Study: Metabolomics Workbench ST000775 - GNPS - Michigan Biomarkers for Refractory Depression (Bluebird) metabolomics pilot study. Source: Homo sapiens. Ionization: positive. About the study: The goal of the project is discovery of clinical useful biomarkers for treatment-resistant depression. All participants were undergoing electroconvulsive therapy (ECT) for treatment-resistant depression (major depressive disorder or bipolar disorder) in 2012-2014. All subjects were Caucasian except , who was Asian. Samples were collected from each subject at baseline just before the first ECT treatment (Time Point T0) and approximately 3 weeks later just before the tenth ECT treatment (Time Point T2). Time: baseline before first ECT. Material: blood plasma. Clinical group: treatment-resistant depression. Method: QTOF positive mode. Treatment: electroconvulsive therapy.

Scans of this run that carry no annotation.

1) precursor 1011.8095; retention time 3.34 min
#mz;norm. int.
443.267;333
635.498;436
653.508;346
667.520;10000
685.549;335
727.431;670
727.534;1331
951.713;819
951.756;325
951.801;895
951.835;302
1011.802;2964

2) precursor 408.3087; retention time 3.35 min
#mz;norm. int.
81.020;1742
94.028;706
149.023;775
164.103;792
178.118;942
206.152;1039
220.168;1696
221.175;9038
249.172;682
250.178;10000
266.173;3071
294.172;1016
362.304;2676
408.306;5854

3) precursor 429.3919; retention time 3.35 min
#mz;norm. int.
100.115;3740
116.967;5389
165.088;4001
195.038;8824
309.253;2921
310.984;2197
328.228;3762
329.011;2260
371.040;3999
371.057;10000
383.332;4471
383.350;2438
411.286;5054
429.387;5162

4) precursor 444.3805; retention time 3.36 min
#mz;norm. int.
59.063;6411
100.114;236
310.209;491
323.227;327
324.231;1891
342.242;372
384.246;464
444.377;10000

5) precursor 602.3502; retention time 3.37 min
#mz;norm. int.
178.123;186
217.017;2734
219.173;200
220.167;298
221.174;1479
222.182;254
250.182;1849
266.169;595
334.313;170
362.308;665
384.186;464
408.307;2003
482.206;400
602.350;10000

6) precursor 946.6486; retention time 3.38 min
#mz;norm. int.
367.284;404
602.351;10000
902.425;584
946.652;1395

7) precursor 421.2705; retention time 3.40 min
#mz;norm. int.
88.076;445
104.992;647
112.998;2146
169.028;6597
196.956;886
198.962;446
256.962;759
256.993;1392
257.008;1519
262.992;768
275.015;1964
326.046;1710
338.967;4070
421.275;10000

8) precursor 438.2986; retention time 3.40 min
#mz;norm. int.
113.000;1176
169.025;9224
239.146;1240
253.257;467
420.353;341
421.272;10000
421.350;749
438.294;1713

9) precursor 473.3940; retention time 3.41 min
#mz;norm. int.
88.077;6934
116.970;1761
184.054;663
184.178;663
195.034;6323
214.952;717
237.087;2007
279.095;7754
292.996;558
390.980;644
412.961;662
438.379;682
473.393;10000

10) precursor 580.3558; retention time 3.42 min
#mz;norm. int.
100.112;862
116.969;1475
184.080;477
195.036;10000
415.947;319
580.364;1068

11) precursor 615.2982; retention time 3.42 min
#mz;norm. int.
116.971;1039
195.036;10000
281.249;2878
282.243;2076
299.257;1901
317.272;2201
318.276;3921
357.201;1038
390.980;1881
562.490;2443
580.511;4468
598.459;1008
598.519;1344
606.948;1015

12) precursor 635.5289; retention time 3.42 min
#mz;norm. int.
59.063;6139
133.085;941
184.075;4428
217.018;3606
355.220;10000
509.298;3684
575.195;5872
600.401;5998
617.418;8110

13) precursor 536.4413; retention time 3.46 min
#mz;norm. int.
59.063;540
140.068;638
164.071;317
281.049;1053
414.366;351
415.047;324
424.362;601
442.362;595
460.376;2979
478.388;10000
503.109;595
536.442;8662

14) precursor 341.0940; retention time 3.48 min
#mz;norm. int.
59.061;10000
152.054;1887
152.067;1887
233.034;7009

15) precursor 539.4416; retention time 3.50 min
#mz;norm. int.
59.062;3789
149.057;202
440.349;232
479.252;1128
521.438;1135
539.436;10000

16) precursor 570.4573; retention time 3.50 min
#mz;norm. int.
89.058;592
133.085;915
195.036;435
371.227;2656
371.251;582
481.453;684
489.462;668
489.492;752
499.450;401
517.453;966
517.478;1267
535.470;1245
553.477;1066
570.452;10000

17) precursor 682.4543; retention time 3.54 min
#mz;norm. int.
59.062;1523
165.033;112
165.052;75
353.187;490
608.255;215
609.385;358
620.219;144
622.321;217
637.336;1245
637.359;878
665.405;224
665.445;873
665.464;374
682.452;10000

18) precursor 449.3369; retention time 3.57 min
#mz;norm. int.
59.063;7891
116.965;451
195.029;749
195.043;250
238.949;368
326.918;862
389.264;470
449.340;10000

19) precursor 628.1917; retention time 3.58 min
#mz;norm. int.
223.063;1285
266.996;944
281.050;1149
297.085;448
341.012;1133
355.069;4514
371.102;5591
429.086;1755
435.384;10000
439.347;327
445.121;1322
593.158;475
611.422;530
628.190;3613

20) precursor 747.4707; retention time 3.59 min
#mz;norm. int.
184.074;492
276.092;1791
382.134;548
400.147;977
438.202;769
506.191;4709
544.235;474
562.261;4172
600.302;782
618.312;10000
674.360;1670
674.390;979
687.378;507
730.447;2991

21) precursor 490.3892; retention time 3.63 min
#mz;norm. int.
83.087;549
100.113;5845
195.033;1766
196.037;618
237.084;1422
238.092;372
455.332;428
472.384;1396
472.418;872
473.130;873
473.293;1398
473.322;524
488.827;533
490.385;10000

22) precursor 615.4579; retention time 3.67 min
#mz;norm. int.
133.085;3389
195.035;6756
281.244;7896
282.246;4428
317.270;4077
335.191;3559
415.265;5456
416.254;3259
562.492;3176
580.474;3330
580.511;5929
598.494;3488
598.531;6657
606.945;10000

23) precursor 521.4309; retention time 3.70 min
#mz;norm. int.
59.062;10000
116.967;2549
184.074;1674
195.036;7365
327.284;1218
407.303;679
416.967;2062

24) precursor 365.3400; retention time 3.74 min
#mz;norm. int.
59.063;718
67.056;1575
69.068;359
81.070;388
109.101;4731
185.041;2054
195.042;1456
198.980;609
200.976;765
203.051;2920
244.924;507
283.000;726
347.335;1005
365.337;10000

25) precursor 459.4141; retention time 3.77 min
#mz;norm. int.
59.063;10000
184.074;1202
195.041;2473
250.992;2456
276.941;1106
279.216;2591
295.199;1522
296.185;1143
338.970;3873
371.187;6610
424.330;1824
442.268;1862
442.313;1397
442.348;4191

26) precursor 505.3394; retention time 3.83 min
#mz;norm. int.
59.064;3119
89.061;1473
133.086;1081
155.047;875
280.930;1570
311.136;1652
362.214;3119
397.245;1866
400.981;1876
469.434;2030
496.867;1044
496.890;3654
505.342;10000

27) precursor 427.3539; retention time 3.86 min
#mz;norm. int.
59.061;562
137.051;285
148.892;594
205.133;2094
217.018;359
231.144;370
245.176;763
262.951;395
324.332;878
339.272;1794
344.985;1357
409.350;3203
427.356;10000

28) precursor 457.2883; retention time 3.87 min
#mz;norm. int.
148.885;654
232.981;2249
233.984;819
289.094;2163
293.002;1948
293.041;1604
314.984;3293
337.236;1809
345.162;3235
396.984;3469
397.000;3125
401.224;10000
439.355;2245
457.288;8794

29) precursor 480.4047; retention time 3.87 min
#mz;norm. int.
71.088;478
97.101;479
125.132;743
149.063;692
167.069;4646
191.107;470
195.033;950
217.118;557
223.061;1241
231.136;1263
281.058;1077
427.358;4863
445.363;10000
463.379;813

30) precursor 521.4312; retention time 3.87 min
#mz;norm. int.
59.063;4696
116.972;150
184.075;563
195.037;580
195.050;193
521.434;10000
